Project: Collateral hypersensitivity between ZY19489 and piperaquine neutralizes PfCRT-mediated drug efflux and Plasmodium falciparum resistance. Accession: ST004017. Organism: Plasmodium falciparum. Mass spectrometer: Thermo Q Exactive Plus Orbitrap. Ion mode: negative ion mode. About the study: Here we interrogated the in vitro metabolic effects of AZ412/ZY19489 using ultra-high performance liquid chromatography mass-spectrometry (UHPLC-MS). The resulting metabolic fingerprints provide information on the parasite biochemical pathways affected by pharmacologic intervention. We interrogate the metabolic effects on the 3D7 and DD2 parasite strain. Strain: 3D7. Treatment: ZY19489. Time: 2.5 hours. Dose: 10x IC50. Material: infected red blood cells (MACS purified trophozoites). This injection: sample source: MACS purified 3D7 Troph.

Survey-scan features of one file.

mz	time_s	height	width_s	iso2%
419.331	1203	7.6e4	10	-
382.225	1203	5.9e4	7	-
406.238	1203	5.9e4	5	-
297.219	1204	6.2e5	7	-
283.240	1204	3.1e5	7	-
288.219	1204	3.1e5	5	-
250.182	1204	1.9e5	8	-
390.262	1204	1.8e5	9	-
386.293	1204	1.0e5	6	-
298.240	1204	7.1e4	20	-
455.270	1204	6.3e4	9	-
415.356	1204	5.9e4	6	-
408.277	1205	3.4e5	6	-
489.215	1205	2.7e5	6	-
362.235	1205	2.2e5	6	-
422.257	1205	1.1e5	17	-
321.214	1205	1.1e5	5	-
350.283	1205	1.0e5	6	-
290.177	1205	8.5e4	13	-
392.259	1205	8.0e4	9	-
440.323	1205	7.1e4	17	-
470.362	1205	6.4e4	8	-
484.377	1205	4.4e5	6	-
527.435	1205	2.6e5	4	-
253.193	1205	1.4e5	8	-
490.367	1205	1.4e5	5	-
438.246	1205	7.5e4	2	-
264.211	1205	5.8e4	2	-
492.891	1206	4.8e5	5	-
319.217	1206	3.5e5	6	-
318.906	1206	2.6e5	5	-
316.909	1206	1.9e5	5	-
451.283	1206	1.6e5	18	-
398.212	1206	1.6e5	6	-
460.333	1206	1.6e5	6	-
293.144	1206	1.4e5	6	-
474.881	1206	1.4e5	5	-
320.308	1206	1.2e5	5	-
476.878	1206	1.2e5	4	-
392.278	1206	1.1e5	12	-
494.398	1206	8.5e4	6	-
440.359	1206	7.8e4	11	-
397.231	1206	7.7e4	3	-
470.843	1206	7.4e4	3	-
439.242	1206	6.7e4	2	-
459.301	1206	5.7e4	7	-
432.869	1206	5.4e5	5	-
464.852	1206	5.2e5	5	-
466.849	1206	4.8e5	5	-
425.340	1206	4.6e5	8	-
333.196	1206	2.5e5	6	-
468.846	1206	2.4e5	5	-
462.855	1206	2.1e5	5	-
393.272	1206	1.3e5	14	-
320.903	1206	1.3e5	5	-
434.866	1206	1.3e5	5	-
494.888	1206	1.2e5	3	-
318.230	1206	1.1e5	12	-
410.304	1206	8.1e4	14	-
396.234	1206	7.4e4	3	-
335.194	1206	6.8e4	3	-
441.299	1207	3.6e5	8	-
334.180	1207	2.1e5	6	-
380.330	1207	9.9e4	5	-
635.551	1207	8.5e4	3	-
437.267	1207	6.1e4	13	-
413.276	1207	6.0e4	5	-
387.251	1207	5.8e4	3	-
302.235	1208	6.1e5	5	-
250.146	1208	2.4e5	9	-
441.371	1208	2.1e5	6	-
514.337	1208	1.0e5	3	-
402.307	1208	7.1e4	17	-
366.278	1208	6.8e4	11	-
422.312	1208	6.5e4	3	-
492.382	1208	6.4e4	5	-
548.445	1208	6.4e4	3	-
486.429	1208	5.9e4	4	-
404.282	1208	4.7e5	5	-
354.266	1208	4.2e5	8	-
920.425	1208	1.9e5	5	-
477.354	1208	1.8e5	5	-
344.225	1208	1.0e5	16	-
305.050	1208	1.0e5	38	-
406.262	1208	8.6e4	27	-
255.198	1208	8.4e4	13	-
254.250	1208	7.6e4	3	-
364.262	1208	6.5e4	5	-
336.178	1208	6.0e4	3	-
301.206	1209	4.3e5	5	35
265.182	1209	2.6e5	5	-
418.327	1209	2.4e5	18	-
515.333	1209	2.0e5	6	-
375.261	1209	9.4e4	6	-
448.309	1209	8.0e4	4	-
294.172	1209	7.8e4	15	-
431.233	1209	7.4e4	10	-
264.035	1209	7.3e4	28	-
476.358	1209	7.1e4	4	-
395.329	1209	5.7e4	5	-
373.264	1209	3.0e5	7	-
390.249	1209	1.7e5	5	-
413.267	1209	1.5e5	22	-
346.242	1209	9.6e4	4	-
373.245	1209	8.0e4	14	-
389.253	1209	7.9e4	4	-
459.709	1209	7.8e4	3	-
498.291	1209	6.1e4	3	-
347.235	1210	3.9e5	6	-
403.239	1210	3.0e5	12	-
405.236	1210	9.4e4	7	-
426.324	1210	9.2e4	7	-
372.252	1210	8.0e4	13	-
495.309	1210	6.7e4	17	-
279.209	1210	5.0e5	9	-
304.170	1210	2.3e5	5	-
351.207	1210	1.6e5	6	-
480.419	1210	1.1e5	6	-
567.440	1210	1.1e5	3	-
654.545	1210	1.1e5	5	-
276.198	1210	7.7e4	5	-
306.167	1210	7.3e4	2	-
331.233	1210	6.5e4	7	-
304.193	1210	6.5e4	18	-
313.080	1210	6.4e4	2	-
505.330	1210	5.9e4	9	-
362.247	1210	5.7e4	14	-
616.546	1211	1.4e5	7	-
375.251	1211	1.1e5	6	-
425.260	1211	1.0e5	9	-
317.141	1211	8.0e4	3	-
447.289	1211	8.0e4	56	-
349.287	1211	6.8e4	12	-
513.392	1211	6.7e4	3	-
385.264	1211	6.5e4	3	-
415.300	1211	6.4e4	3	-
341.319	1211	6.3e4	10	-
258.198	1212	1.5e5	5	-
344.201	1212	1.3e5	6	-
376.251	1212	1.1e5	17	-
455.423	1212	1.1e5	12	-
454.356	1212	7.9e4	14	-
420.296	1212	7.3e4	20	-
455.314	1212	2.0e5	46	-
466.375	1212	1.0e5	5	-
336.275	1212	9.7e4	15	-
420.325	1212	8.2e4	11	-
257.177	1212	7.1e4	6	-
430.283	1212	6.8e4	3	-
362.231	1212	6.7e4	3	-
495.382	1212	6.5e4	11	-
430.366	1213	4.4e5	6	-
372.288	1213	3.1e5	6	-
424.345	1213	2.4e5	7	-
351.303	1213	1.7e5	5	-
331.217	1213	1.4e5	6	-
356.265	1213	9.7e4	6	-
327.267	1213	9.0e4	8	-
426.299	1213	8.2e4	24	-
436.320	1213	6.4e4	8	-
456.346	1213	6.2e4	6	-
369.314	1213	6.1e4	3	-
288.219	1213	3.4e5	6	-
335.235	1213	2.5e5	7	-
334.217	1213	1.7e5	6	-
314.271	1213	1.7e5	13	-
431.293	1213	1.3e5	7	-
511.377	1213	7.8e4	8	-
432.302	1213	6.9e4	10	-
445.286	1213	6.9e4	64	-
455.278	1213	6.2e4	3	-
374.248	1213	6.0e4	4	-
439.275	1214	3.4e5	5	30
489.277	1214	1.3e5	5	-
571.168	1214	1.1e5	3	-
432.277	1214	6.3e4	5	-
389.282	1214	5.7e4	7	-
263.166	1214	2.2e5	5	-
368.201	1214	1.7e5	5	-
489.215	1214	1.4e5	5	-
337.228	1214	1.3e5	5	-
484.450	1214	1.0e5	5	-
265.201	1214	9.4e4	8	-
350.218	1214	8.7e4	3	-
447.337	1214	7.8e4	9	-
398.220	1214	6.4e4	2	-
301.251	1214	6.1e4	3	-
372.277	1214	5.9e4	6	-
365.282	1215	4.8e5	8	-
479.387	1215	4.0e5	6	-
326.199	1215	3.5e5	6	-
433.347	1215	3.1e5	11	-
430.330	1215	2.4e5	13	-
279.234	1215	1.8e5	13	-
413.199	1215	1.7e5	5	-
385.345	1215	1.6e5	6	-
491.361	1215	1.3e5	21	-
261.198	1215	8.3e4	7	-
496.414	1215	7.5e4	10	-
363.244	1215	6.4e4	6	-
400.308	1215	6.3e4	7	-
399.305	1215	5.9e4	6	-
359.249	1215	5.7e4	6	-
383.265	1215	5.7e4	8	-
400.283	1215	5.7e4	7	-
451.320	1216	2.5e5	35	-
265.193	1216	9.6e4	5	-
352.265	1216	8.0e4	3	-
556.471	1216	8.0e4	6	-
358.240	1216	7.8e4	5	-
294.209	1216	3.2e5	6	-
338.272	1216	3.1e5	8	-
329.282	1216	2.1e5	14	-
429.371	1216	1.8e5	9	-
373.236	1216	1.8e5	7	-
346.217	1216	9.5e4	5	-
386.293	1216	7.1e4	6	-
432.351	1216	6.4e4	3	-
465.299	1217	3.5e5	10	-
448.309	1217	2.3e5	5	-
313.215	1217	1.9e5	9	-
429.254	1217	1.3e5	8	-
294.245	1217	9.4e4	3	-
367.214	1217	9.2e4	3	-
360.220	1217	7.5e4	38	-
345.277	1217	6.9e4	5	-
612.571	1217	6.7e4	4	-
442.294	1217	5.9e4	4	-
408.260	1217	5.7e4	2	-
453.299	1217	3.5e5	7	-
281.224	1217	2.6e5	6	-
361.251	1217	2.5e5	7	-
334.288	1217	2.0e5	6	-
380.293	1217	1.8e5	6	-
416.265	1217	1.4e5	6	-
349.192	1217	1.2e5	7	-
421.249	1217	8.3e4	8	-
313.240	1217	7.1e4	4	-
464.303	1218	5.6e5	7	17
378.267	1218	1.2e5	7	-
315.186	1218	6.7e4	3	-
487.320	1218	6.6e4	3	-
330.209	1218	5.7e4	5	-
296.224	1218	3.6e5	14	-
460.333	1218	2.7e5	5	26
449.082	1218	1.6e5	4	-
440.259	1218	1.2e5	9	-
434.293	1218	1.2e5	6	-
508.413	1218	9.5e4	5	-
306.185	1218	9.1e4	3	-
330.266	1218	9.1e4	6	-
345.197	1218	8.2e4	8	-
406.281	1218	6.5e4	17	-
399.244	1218	6.2e4	5	-
429.298	1219	4.6e5	17	-
484.377	1219	4.4e5	5	-
405.254	1219	4.1e5	15	-
465.371	1219	4.0e5	6	-
332.201	1219	2.4e5	5	-
285.208	1219	1.8e5	5	-
422.293	1219	1.5e5	23	-
747.521	1219	1.2e5	63	-
360.277	1219	8.5e4	8	-
334.198	1219	7.8e4	3	-
359.272	1219	7.1e4	7	-
424.356	1219	7.0e4	3	-
407.251	1220	1.2e5	7	-
390.267	1220	1.1e5	9	-
413.276	1220	8.9e4	6	-
343.298	1220	7.8e4	6	-
350.254	1220	7.5e4	13	-
326.244	1220	7.4e4	4	-
497.325	1220	6.6e4	44	-
414.243	1220	6.6e4	6	-
352.215	1220	6.2e4	2	-
326.223	1220	5.7e4	3	-
449.175	1220	2.8e5	12	29
459.204	1220	2.0e5	24	-
277.229	1220	1.7e5	5	-
388.228	1220	1.6e5	10	-
356.201	1220	1.5e5	5	-
446.293	1220	1.0e5	7	-
347.249	1220	9.8e4	9	-
434.256	1220	8.8e4	5	-
438.360	1220	7.4e4	8	-
286.240	1220	5.8e4	6	-
302.190	1221	5.8e5	6	32
408.277	1221	4.3e5	7	-
257.213	1221	8.1e4	7	-
568.508	1221	3.6e5	12	-
410.256	1221	2.1e5	47	-
426.243	1221	1.2e5	6	-
407.282	1221	9.5e4	5	-
313.223	1221	8.4e4	9	-
399.252	1221	7.8e4	13	-
491.315	1221	7.0e4	35	-
257.177	1221	6.6e4	3	-
534.393	1221	6.5e4	6	-
362.260	1221	6.4e4	6	-
375.261	1221	5.7e4	4	-
358.217	1221	5.6e4	3	-
449.304	1222	5.2e5	18	-
371.257	1222	4.5e5	9	-
345.233	1222	3.6e5	5	37
377.295	1222	2.9e5	9	32
309.256	1222	2.7e5	5	-
377.259	1222	2.4e5	7	-
347.212	1222	2.0e5	6	-
810.532	1222	1.8e5	64	-
386.304	1222	1.6e5	7	-
383.330	1222	1.2e5	5	-
398.312	1222	1.0e5	9	-
485.280	1222	9.1e4	6	-
396.325	1222	9.0e4	5	-
268.156	1222	8.5e4	7	-
771.521	1222	8.2e4	73	-
379.256	1222	8.2e4	5	-
533.434	1222	7.7e4	3	-
388.283	1222	7.6e4	4	-
410.377	1222	7.5e4	4	-
436.272	1222	7.3e4	69	-
413.376	1222	6.3e4	6	-
630.562	1223	1.1e5	9	-
349.228	1223	9.9e4	13	-
387.324	1223	7.4e4	8	-
382.281	1223	7.4e4	6	-
497.398	1223	7.2e4	16	-
509.325	1223	6.9e4	5	-
470.398	1223	5.8e4	5	-
439.275	1223	6.1e5	5	32
272.224	1223	3.1e5	6	-
354.286	1223	2.1e5	14	-
509.361	1223	1.7e5	12	-
537.429	1223	1.7e5	5	-
461.305	1223	1.7e5	10	-
424.272	1223	1.6e5	8	-
347.272	1223	1.6e5	7	-
485.234	1223	1.5e5	5	-
308.201	1223	1.2e5	5	-
529.349	1223	1.2e5	6	-
381.241	1223	8.5e4	6	-
486.429	1223	8.0e4	4	-
331.240	1223	6.8e4	14	-
544.471	1223	6.6e4	3	-
470.333	1223	5.8e4	3	-
443.351	1223	5.8e4	11	-
491.291	1223	5.7e4	8	-
346.204	1223	5.7e4	5	-
416.278	1224	2.4e5	6	-
459.301	1224	1.9e5	6	-
255.209	1224	1.8e5	10	-
417.254	1224	1.5e5	8	-
444.310	1224	1.5e5	10	-
624.498	1224	1.3e5	4	-
418.294	1224	1.0e5	7	-
419.270	1224	8.0e4	41	-
406.262	1224	7.9e4	9	-
474.264	1224	6.4e4	5	-
368.282	1224	6.1e4	3	-
384.288	1224	5.8e4	6	-
376.234	1224	4.5e5	5	-
375.237	1224	2.3e5	5	-
305.177	1224	2.2e5	5	-
384.233	1224	1.5e5	7	-
420.266	1224	1.3e5	7	-
442.302	1224	6.5e4	5	-
352.212	1224	5.8e4	2	-
334.240	1225	5.3e5	8	-
443.387	1225	3.1e5	7	-
341.282	1225	1.5e5	12	-
348.196	1225	1.0e5	5	-
277.182	1225	8.9e4	11	-
619.439	1225	8.6e4	3	-
505.330	1225	8.1e4	41	-
580.435	1225	6.9e4	8	-
386.230	1225	6.7e4	3	-
442.275	1225	5.6e4	4	-
398.256	1225	2.1e5	12	-
370.273	1225	1.4e5	6	-
418.244	1225	7.2e4	4	-
288.219	1226	2.9e5	9	-
416.303	1226	1.7e5	6	-
445.322	1226	1.7e5	7	-
410.304	1226	1.2e5	8	-
417.290	1226	1.1e5	12	-
333.256	1226	9.2e4	76	-
400.272	1226	7.7e4	60	-
307.160	1227	1.9e5	4	-
336.304	1227	1.5e5	6	-
457.292	1227	8.6e4	4	-
428.267	1227	6.1e4	11	-
361.264	1227	6.0e4	5	-
346.261	1227	4.4e5	6	-
353.319	1227	4.1e5	6	-
262.182	1227	4.1e5	5	-
466.339	1227	7.1e4	20	-
433.322	1227	6.2e4	3	-
333.233	1228	4.1e5	5	-
466.367	1228	3.2e5	6	-
554.529	1228	2.4e5	6	-
